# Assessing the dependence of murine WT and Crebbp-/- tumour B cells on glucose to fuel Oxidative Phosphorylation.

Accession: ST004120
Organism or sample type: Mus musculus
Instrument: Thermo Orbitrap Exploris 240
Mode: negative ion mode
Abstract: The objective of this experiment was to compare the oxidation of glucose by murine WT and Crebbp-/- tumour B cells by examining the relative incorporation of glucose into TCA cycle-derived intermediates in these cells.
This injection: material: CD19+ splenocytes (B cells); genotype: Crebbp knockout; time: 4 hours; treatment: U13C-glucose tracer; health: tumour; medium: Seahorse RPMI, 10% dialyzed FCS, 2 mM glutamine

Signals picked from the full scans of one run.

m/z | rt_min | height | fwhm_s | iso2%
373.277 | 1.41 | 2.3e5 | 16 | -
373.296 | 1.41 | 2.2e5 | 13 | -
829.579 | 1.41 | 2.1e5 | 13 | -
832.607 | 1.41 | 2.1e5 | 14 | -
145.051 | 1.41 | 2.0e5 | 9 | -
703.548 | 1.41 | 1.2e5 | 9 | -
91.287 | 1.41 | 8.6e4 | 17 | -
694.568 | 1.42 | 7.0e5 | 13 | -
365.246 | 1.42 | 6.0e5 | 14 | 32
722.599 | 1.42 | 4.5e5 | 13 | -
666.536 | 1.42 | 3.3e5 | 12 | -
417.322 | 1.42 | 3.1e5 | 15 | -
372.275 | 1.42 | 2.2e5 | 11 | -
871.654 | 1.42 | 2.1e5 | 8 | -
226.929 | 1.42 | 1.7e5 | 16 | -
255.258 | 1.42 | 1.6e5 | 14 | -
342.135 | 1.42 | 1.5e5 | 28 | -
349.276 | 1.42 | 1.3e5 | 11 | -
778.558 | 1.42 | 1.2e5 | 9 | -
199.134 | 1.42 | 1.2e5 | 17 | -
356.281 | 1.42 | 1.1e5 | 15 | -
823.581 | 1.44 | 6.2e5 | 20 | -
794.555 | 1.44 | 6.1e5 | 17 | 25
255.218 | 1.44 | 4.6e5 | 13 | -
255.250 | 1.44 | 2.8e5 | 16 | -
779.580 | 1.44 | 2.7e5 | 22 | -
283.248 | 1.44 | 2.6e5 | 15 | -
328.156 | 1.44 | 1.6e5 | 16 | -
382.206 | 1.44 | 1.5e5 | 20 | -
384.312 | 1.44 | 1.4e5 | 16 | -
552.273 | 1.44 | 1.3e5 | 14 | -
587.365 | 1.44 | 1.1e5 | 10 | -
77.285 | 1.44 | 1.1e5 | 11 | -
330.171 | 1.44 | 1.1e5 | 6 | -
893.574 | 1.44 | 1.1e5 | 7 | -
169.123 | 1.44 | 1.0e5 | 18 | -
127.040 | 1.44 | 9.3e4 | 15 | -
761.545 | 1.44 | 7.5e4 | 8 | -
362.267 | 1.44 | 6.9e4 | 5 | -
480.310 | 1.46 | 6.7e5 | 11 | -
400.307 | 1.46 | 1.9e5 | 15 | -
166.040 | 1.46 | 1.9e5 | 10 | -
463.283 | 1.46 | 1.6e5 | 8 | -
255.291 | 1.46 | 1.6e5 | 14 | -
280.127 | 1.46 | 1.4e5 | 12 | -
317.140 | 1.46 | 7.2e4 | 6 | -
185.118 | 1.47 | 2.0e5 | 9 | -
478.294 | 1.47 | 1.5e5 | 12 | -
82.961 | 1.47 | 1.2e5 | 7 | -
155.108 | 1.47 | 1.1e5 | 14 | -
260.129 | 1.47 | 9.2e4 | 9 | -
570.378 | 1.47 | 9.0e4 | 6 | -
462.299 | 1.47 | 8.8e4 | 8 | -
283.192 | 1.47 | 7.5e4 | 7 | -
570.341 | 1.49 | 6.8e5 | 10 | -
452.278 | 1.49 | 6.4e5 | 8 | -
437.267 | 1.49 | 5.9e5 | 11 | -
482.254 | 1.49 | 3.5e5 | 16 | -
436.283 | 1.49 | 3.3e5 | 10 | -
464.315 | 1.49 | 3.2e5 | 9 | -
460.328 | 1.49 | 2.5e5 | 8 | -
481.247 | 1.49 | 2.0e5 | 7 | -
286.275 | 1.49 | 1.6e5 | 6 | -
494.325 | 1.49 | 1.6e5 | 7 | -
568.362 | 1.49 | 1.5e5 | 9 | -
598.373 | 1.49 | 1.3e5 | 5 | -
522.357 | 1.49 | 1.1e5 | 7 | -
524.278 | 1.49 | 1.1e5 | 11 | -
604.326 | 1.49 | 1.1e5 | 10 | -
769.532 | 1.49 | 8.4e4 | 6 | -
435.252 | 1.50 | 2.4e5 | 9 | -
540.331 | 1.50 | 2.1e5 | 6 | -
255.247 | 1.50 | 1.8e5 | 8 | -
129.092 | 1.50 | 1.5e5 | 12 | -
673.481 | 1.50 | 7.9e4 | 6 | -
181.087 | 1.50 | 7.7e4 | 12 | -
213.113 | 1.50 | 6.8e4 | 10 | -
189.140 | 1.50 | 6.4e4 | 7 | -
177.092 | 1.50 | 5.9e4 | 12 | -
438.299 | 1.52 | 3.5e5 | 8 | -
143.108 | 1.52 | 2.2e5 | 8 | -
481.313 | 1.52 | 1.7e5 | 12 | -
468.239 | 1.52 | 1.2e5 | 8 | -
239.093 | 1.52 | 1.1e5 | 6 | -
247.137 | 1.52 | 9.9e4 | 11 | -
113.061 | 1.52 | 9.6e4 | 30 | -
262.145 | 1.52 | 7.4e4 | 5 | -
642.092 | 1.52 | 5.9e4 | 28 | -
542.346 | 1.53 | 3.3e5 | 8 | -
542.310 | 1.53 | 2.0e5 | 6 | -
386.182 | 1.55 | 2.5e5 | 15 | -
528.294 | 1.55 | 1.1e5 | 5 | -
141.092 | 1.55 | 1.1e5 | 11 | -
580.325 | 1.55 | 9.6e4 | 4 | -
661.387 | 1.55 | 6.9e4 | 7 | -
825.587 | 1.55 | 5.4e4 | 5 | -
105.038 | 1.56 | 1.0e5 | 18 | -
154.087 | 1.56 | 9.4e4 | 10 | -
257.176 | 1.56 | 8.9e4 | 8 | -
194.119 | 1.56 | 7.8e4 | 11 | -
166.994 | 1.56 | 6.5e4 | 8 | -
215.129 | 1.56 | 6.4e4 | 12 | -
129.056 | 1.58 | 4.7e5 | 5 | -
171.066 | 1.58 | 4.2e5 | 14 | -
296.114 | 1.58 | 4.1e5 | 3 | -
357.062 | 1.58 | 3.8e5 | 3 | -
226.108 | 1.58 | 3.3e5 | 5 | -
115.076 | 1.58 | 3.3e5 | 5 | -
503.207 | 1.58 | 3.2e5 | 4 | -
101.061 | 1.58 | 3.0e5 | 6 | -
213.077 | 1.58 | 2.5e5 | 5 | -
269.103 | 1.58 | 2.3e5 | 5 | -
241.144 | 1.58 | 2.3e5 | 4 | -
187.097 | 1.58 | 2.2e5 | 5 | -
157.087 | 1.58 | 2.2e5 | 5 | -
91.040 | 1.58 | 2.1e5 | 47 | -
199.061 | 1.58 | 2.0e5 | 7 | -
224.093 | 1.58 | 2.0e5 | 5 | -
181.062 | 1.58 | 1.9e5 | 5 | -
312.145 | 1.58 | 1.9e5 | 5 | -
170.082 | 1.58 | 1.8e5 | 4 | -
241.072 | 1.58 | 1.7e5 | 13 | -
344.150 | 1.58 | 1.6e5 | 5 | -
169.087 | 1.58 | 1.4e5 | 12 | -
254.103 | 1.58 | 1.2e5 | 10 | -
227.129 | 1.58 | 1.1e5 | 5 | -
197.082 | 1.58 | 1.1e5 | 6 | -
297.134 | 1.58 | 1.1e5 | 5 | -
225.077 | 1.58 | 1.0e5 | 14 | -
223.061 | 1.58 | 8.3e4 | 6 | -
201.113 | 1.58 | 8.3e4 | 8 | -
198.077 | 1.58 | 7.5e4 | 6 | -
317.124 | 1.58 | 7.4e4 | 6 | -
220.179 | 1.58 | 7.2e4 | 21 | -
326.125 | 1.58 | 7.0e4 | 11 | -
299.114 | 1.58 | 5.9e4 | 6 | -
211.098 | 1.58 | 5.3e4 | 8 | -
210.077 | 1.58 | 5.2e4 | 11 | -
129.019 | 1.59 | 5.2e5 | 28 | -
541.391 | 1.59 | 4.2e5 | 5 | -
139.007 | 1.59 | 4.0e5 | 36 | -
209.046 | 1.59 | 3.6e5 | 4 | -
201.077 | 1.59 | 2.7e5 | 10 | -
243.087 | 1.59 | 2.5e5 | 15 | -
156.067 | 1.59 | 2.5e5 | 5 | -
215.092 | 1.59 | 2.5e5 | 16 | -
199.098 | 1.59 | 2.4e5 | 10 | -
217.108 | 1.59 | 2.1e5 | 4 | -
185.046 | 1.59 | 1.8e5 | 12 | -
313.129 | 1.59 | 1.3e5 | 4 | -
240.088 | 1.59 | 1.0e5 | 16 | -
143.071 | 1.59 | 1.0e5 | 29 | -
138.086 | 1.59 | 9.0e4 | 6 | -
240.124 | 1.59 | 8.8e4 | 6 | -
155.071 | 1.59 | 7.8e4 | 8 | -
203.056 | 1.59 | 7.5e4 | 12 | -
179.035 | 1.59 | 7.4e4 | 17 | -
324.145 | 1.59 | 7.3e4 | 5 | -
285.134 | 1.59 | 6.3e4 | 5 | -
394.170 | 1.61 | 3.7e5 | 11 | 15
311.114 | 1.61 | 3.5e5 | 5 | -
87.045 | 1.61 | 3.3e5 | 11 | -
173.046 | 1.61 | 2.4e5 | 15 | -
205.064 | 1.61 | 1.9e5 | 14 | -
389.154 | 1.61 | 1.5e5 | 5 | -
282.098 | 1.61 | 1.4e5 | 5 | -
353.188 | 1.61 | 1.2e5 | 5 | -
119.035 | 1.61 | 8.0e4 | 21 | -
257.103 | 1.61 | 7.9e4 | 10 | -
277.108 | 1.61 | 7.5e4 | 8 | -
255.088 | 1.61 | 7.0e4 | 12 | -
167.052 | 1.61 | 6.8e4 | 21 | -
383.182 | 1.61 | 6.5e4 | 6 | -
168.050 | 1.62 | 4.1e5 | 31 | -
184.062 | 1.62 | 3.8e5 | 17 | -
187.061 | 1.62 | 2.7e5 | 11 | -
227.092 | 1.62 | 2.5e5 | 14 | -
207.066 | 1.62 | 1.4e5 | 13 | -
188.093 | 1.62 | 1.3e5 | 20 | -
372.126 | 1.62 | 1.1e5 | 22 | -
164.035 | 1.62 | 7.8e4 | 24 | -
216.088 | 1.62 | 6.5e4 | 16 | -
116.072 | 1.62 | 5.0e4 | 61 | -
244.119 | 1.64 | 2.9e5 | 13 | -
229.072 | 1.64 | 1.5e5 | 16 | -
189.077 | 1.64 | 1.2e5 | 17 | -
329.124 | 1.64 | 1.1e5 | 11 | -
174.077 | 1.64 | 6.3e4 | 13 | -
87.020 | 1.64 | 4.2e4 | 52 | -
218.103 | 1.65 | 6.7e5 | 7 | -
215.056 | 1.65 | 2.4e5 | 18 | -
100.986 | 1.65 | 9.7e4 | 55 | -
184.109 | 1.65 | 7.4e4 | 20 | -
527.406 | 1.65 | 5.5e4 | 10 | -
328.140 | 1.65 | 5.3e4 | 9 | -
605.258 | 1.65 | 4.7e4 | 23 | -
259.082 | 1.65 | 4.3e4 | 10 | -
74.994 | 1.65 | 3.6e4 | 12 | -
96.970 | 1.67 | 2.4e5 | 22 | -
140.072 | 1.68 | 3.3e5 | 17 | -
90.971 | 1.68 | 1.6e5 | 18 | -
79.957 | 1.68 | 1.2e5 | 40 | -
380.186 | 1.68 | 6.9e4 | 14 | -
192.103 | 1.68 | 5.6e4 | 15 | -
133.051 | 1.70 | 1.1e5 | 19 | -
191.035 | 1.70 | 5.7e4 | 24 | -
127.015 | 1.70 | 4.7e4 | 19 | -
126.056 | 1.70 | 4.7e4 | 31 | -
379.138 | 1.72 | 8.5e4 | 18 | -
270.102 | 1.72 | 3.6e4 | 14 | -
147.030 | 1.73 | 1.2e5 | 20 | -
308.057 | 1.73 | 1.0e5 | 15 | -
305.994 | 1.73 | 5.3e4 | 21 | -
527.133 | 1.73 | 4.3e4 | 35 | -
189.132 | 1.73 | 3.8e4 | 6 | -
111.009 | 1.73 | 3.7e4 | 50 | -
161.046 | 1.75 | 2.2e5 | 41 | -
124.040 | 1.75 | 6.6e4 | 34 | -
127.051 | 1.75 | 4.8e4 | 23 | -
505.151 | 1.75 | 3.8e4 | 31 | -
102.056 | 1.76 | 2.2e5 | 26 | -
250.037 | 1.76 | 1.5e5 | 47 | -
378.146 | 1.76 | 8.9e4 | 39 | -
167.066 | 1.76 | 6.2e4 | 56 | -
240.022 | 1.76 | 5.9e4 | 17 | -
170.997 | 1.78 | 7.2e5 | 38 | -
73.030 | 1.78 | 5.6e5 | 20 | -
206.047 | 1.78 | 4.6e5 | 44 | -
165.058 | 1.78 | 1.1e5 | 5 | -
255.243 | 1.78 | 5.5e4 | 5 | -
632.256 | 1.79 | 1.3e5 | 31 | -
118.051 | 1.79 | 1.2e5 | 22 | -
395.090 | 1.79 | 4.9e4 | 35 | -
266.038 | 1.79 | 4.8e4 | 16 | -
149.046 | 1.81 | 9.7e4 | 299 | -
178.051 | 1.81 | 6.4e4 | 11 | -
130.087 | 1.81 | 4.2e4 | 45 | -
286.014 | 1.81 | 3.9e4 | 13 | -
93.001 | 1.82 | 9.5e4 | 34 | -
268.071 | 1.82 | 4.8e4 | 17 | -
355.098 | 1.84 | 2.7e5 | 40 | -
100.004 | 1.84 | 6.1e4 | 47 | -
399.124 | 1.85 | 5.7e4 | 31 | -
165.058 | 1.89 | 1.2e5 | 5 | -
122.968 | 1.89 | 5.1e4 | 18 | -
167.071 | 1.90 | 3.7e4 | 19 | -
556.326 | 1.92 | 5.4e5 | 5 | -
584.357 | 1.92 | 3.4e5 | 5 | -
255.242 | 1.92 | 6.0e4 | 9 | -
565.293 | 1.92 | 4.5e4 | 22 | -
162.960 | 1.92 | 3.9e4 | 24 | -
137.036 | 1.92 | 3.7e4 | 27 | -
179.056 | 1.93 | 4.5e4 | 40 | -
867.559 | 1.93 | 3.8e4 | 10 | -
106.041 | 1.95 | 2.2e5 | 6 | -
165.058 | 1.95 | 1.2e5 | 9 | -
97.041 | 1.95 | 6.1e4 | 37 | -
806.498 | 1.95 | 3.7e4 | 41 | -
357.047 | 1.96 | 8.2e4 | 25 | -
75.000 | 1.98 | 7.7e4 | 12 | -
299.259 | 1.99 | 5.3e4 | 37 | -
140.035 | 1.99 | 3.6e4 | 50 | -
220.062 | 2.01 | 1.0e5 | 25 | -
92.022 | 2.01 | 6.0e4 | 23 | -
98.025 | 2.02 | 4.3e5 | 8 | -
290.029 | 2.02 | 8.8e4 | 41 | -
168.082 | 2.02 | 4.9e4 | 44 | -
633.259 | 2.02 | 3.7e4 | 15 | -
172.958 | 2.04 | 1.6e5 | 29 | -
272.019 | 2.05 | 8.7e4 | 37 | -
312.011 | 2.05 | 8.2e4 | 19 | -
787.533 | 2.05 | 7.2e4 | 32 | -
154.947 | 2.05 | 3.7e4 | 11 | -
760.514 | 2.07 | 5.3e4 | 47 | -
239.023 | 2.07 | 4.0e4 | 31 | -
74.999 | 2.09 | 7.8e4 | 6 | -
165.058 | 2.10 | 1.2e5 | 4 | -
448.179 | 2.12 | 4.8e4 | 29 | -
89.043 | 2.15 | 5.9e5 | 4 | -
98.025 | 2.15 | 4.3e5 | 7 | -
141.021 | 2.15 | 4.4e4 | 25 | -
80.965 | 2.16 | 5.7e5 | 5 | -
103.999 | 2.16 | 3.2e5 | 110 | -
811.532 | 2.18 | 4.5e4 | 28 | -
106.041 | 2.19 | 1.9e5 | 6 | -
166.051 | 2.19 | 5.2e4 | 6 | -
788.544 | 2.19 | 4.5e4 | 43 | -
789.527 | 2.19 | 3.9e4 | 20 | -
165.058 | 2.22 | 1.3e5 | 17 | -
410.042 | 2.22 | 6.7e4 | 33 | -
220.936 | 2.22 | 6.1e4 | 34 | -
276.932 | 2.22 | 5.8e4 | 31 | -
182.964 | 2.24 | 4.3e5 | 271 | -
194.906 | 2.24 | 7.8e4 | 29 | -
298.914 | 2.24 | 3.9e4 | 28 | -
98.949 | 2.26 | 5.4e5 | 7 | -
100.946 | 2.26 | 1.5e5 | 13 | -
75.017 | 2.26 | 7.4e4 | 9 | -
258.921 | 2.26 | 6.3e4 | 27 | -
470.009 | 2.26 | 5.3e4 | 35 | -
166.066 | 2.26 | 4.0e4 | 36 | -
121.041 | 2.27 | 3.7e4 | 34 | -
115.004 | 2.30 | 4.3e5 | 5 | -
185.112 | 2.30 | 5.2e4 | 56 | -
295.228 | 2.30 | 4.0e4 | 34 | -
239.202 | 2.32 | 6.6e4 | 18 | -
108.996 | 2.33 | 2.1e5 | 34 | -
106.041 | 2.33 | 2.1e5 | 4 | -
75.018 | 2.33 | 6.8e4 | 18 | -
89.043 | 2.35 | 5.1e5 | 6 | -
299.202 | 2.35 | 8.0e4 | 23 | -
298.247 | 2.35 | 3.6e4 | 30 | -
297.280 | 2.38 | 8.3e4 | 19 | -
130.023 | 2.38 | 4.8e4 | 29 | -
325.311 | 2.38 | 3.8e4 | 20 | -
136.096 | 2.39 | 4.0e5 | 29 | -
159.007 | 2.39 | 4.9e4 | 10 | -
299.044 | 2.39 | 3.7e4 | 8 | -
225.150 | 2.39 | 3.7e4 | 7 | -
211.134 | 2.39 | 3.6e4 | 23 | -
94.066 | 2.41 | 5.7e5 | 27 | -
241.217 | 2.41 | 5.1e5 | 25 | -
197.155 | 2.41 | 1.7e5 | 25 | -
183.139 | 2.41 | 8.4e4 | 29 | -
301.217 | 2.41 | 6.6e4 | 20 | -
211.170 | 2.41 | 6.5e4 | 19 | -
222.041 | 2.41 | 5.1e4 | 19 | -
281.249 | 2.43 | 6.5e5 | 31 | -
199.170 | 2.43 | 2.6e5 | 31 | -
185.155 | 2.43 | 2.3e5 | 25 | -
213.186 | 2.43 | 2.0e5 | 25 | -
141.092 | 2.43 | 1.8e5 | 22 | -
165.058 | 2.43 | 1.5e5 | 13 | -
175.124 | 2.43 | 1.4e5 | 25 | -
225.186 | 2.43 | 1.1e5 | 29 | -
189.132 | 2.43 | 1.1e5 | 23 | -
175.002 | 2.43 | 9.9e4 | 8 | -
163.088 | 2.43 | 5.0e4 | 19 | -
283.228 | 2.43 | 3.9e4 | 42 | -
175.062 | 2.43 | 3.7e4 | 8 | -
135.971 | 2.44 | 4.9e5 | 12 | -
269.249 | 2.44 | 4.7e5 | 26 | -
106.041 | 2.44 | 2.7e5 | 6 | -
129.092 | 2.44 | 2.7e5 | 19 | -
171.139 | 2.44 | 2.6e5 | 26 | -
143.108 | 2.44 | 1.9e5 | 24 | -
133.077 | 2.44 | 1.3e5 | 31 | -
255.197 | 2.44 | 6.7e4 | 27 | -
105.046 | 2.44 | 6.2e4 | 20 | -
189.140 | 2.46 | 2.4e5 | 21 | -
196.025 | 2.46 | 1.5e5 | 20 | -
241.181 | 2.46 | 6.8e4 | 29 | -
444.199 | 2.46 | 6.1e4 | 31 | -
118.993 | 2.46 | 5.5e4 | 19 | -
828.576 | 2.46 | 3.9e4 | 17 | -
160.015 | 2.46 | 3.6e4 | 9 | -
185.118 | 2.47 | 1.8e5 | 22 | -
169.123 | 2.47 | 1.2e5 | 34 | -
213.150 | 2.47 | 1.1e5 | 23 | -
137.024 | 2.47 | 7.3e4 | 9 | -
163.015 | 2.47 | 6.5e4 | 22 | -
82.043 | 2.47 | 6.1e4 | 9 | -
277.145 | 2.47 | 5.0e4 | 18 | -
309.280 | 2.47 | 5.0e4 | 19 | -
199.007 | 2.47 | 4.6e4 | 10 | -
365.088 | 2.47 | 4.6e4 | 11 | -
267.233 | 2.47 | 4.5e4 | 26 | -
392.032 | 2.47 | 4.0e4 | 39 | -
177.092 | 2.49 | 7.8e4 | 21 | -
228.205 | 2.49 | 5.8e4 | 25 | -
80.012 | 2.49 | 5.6e4 | 104 | -
838.561 | 2.49 | 5.5e4 | 50 | -
743.543 | 2.49 | 4.4e4 | 19 | -
286.010 | 2.49 | 4.1e4 | 32 | -
244.985 | 2.49 | 4.0e4 | 17 | -
789.527 | 2.49 | 3.7e4 | 6 | -
461.160 | 2.50 | 1.1e5 | 19 | -
155.044 | 2.50 | 8.4e4 | 20 | -
247.137 | 2.50 | 7.1e4 | 13 | -
776.560 | 2.50 | 5.6e4 | 21 | -
332.065 | 2.50 | 4.9e4 | 27 | -
273.076 | 2.50 | 4.7e4 | 21 | -
761.545 | 2.50 | 4.6e4 | 8 | -
225.044 | 2.50 | 3.7e4 | 48 | -
129.019 | 2.52 | 7.2e5 | 32 | -
265.148 | 2.52 | 2.0e5 | 19 | -
293.176 | 2.52 | 1.4e5 | 40 | -
275.093 | 2.52 | 9.3e4 | 18 | -
418.187 | 2.52 | 8.0e4 | 18 | -
147.093 | 2.52 | 5.4e4 | 16 | -
138.988 | 2.52 | 4.1e4 | 13 | -
301.072 | 2.52 | 4.0e4 | 32 | -
313.079 | 2.52 | 3.9e4 | 52 | -
116.035 | 2.52 | 3.6e4 | 27 | -
194.119 | 2.53 | 1.4e5 | 12 | -
267.109 | 2.53 | 9.9e4 | 16 | -
108.082 | 2.53 | 9.7e4 | 23 | -
221.155 | 2.53 | 7.1e4 | 17 | -
246.057 | 2.53 | 5.0e4 | 14 | -
832.608 | 2.53 | 3.9e4 | 6 | -
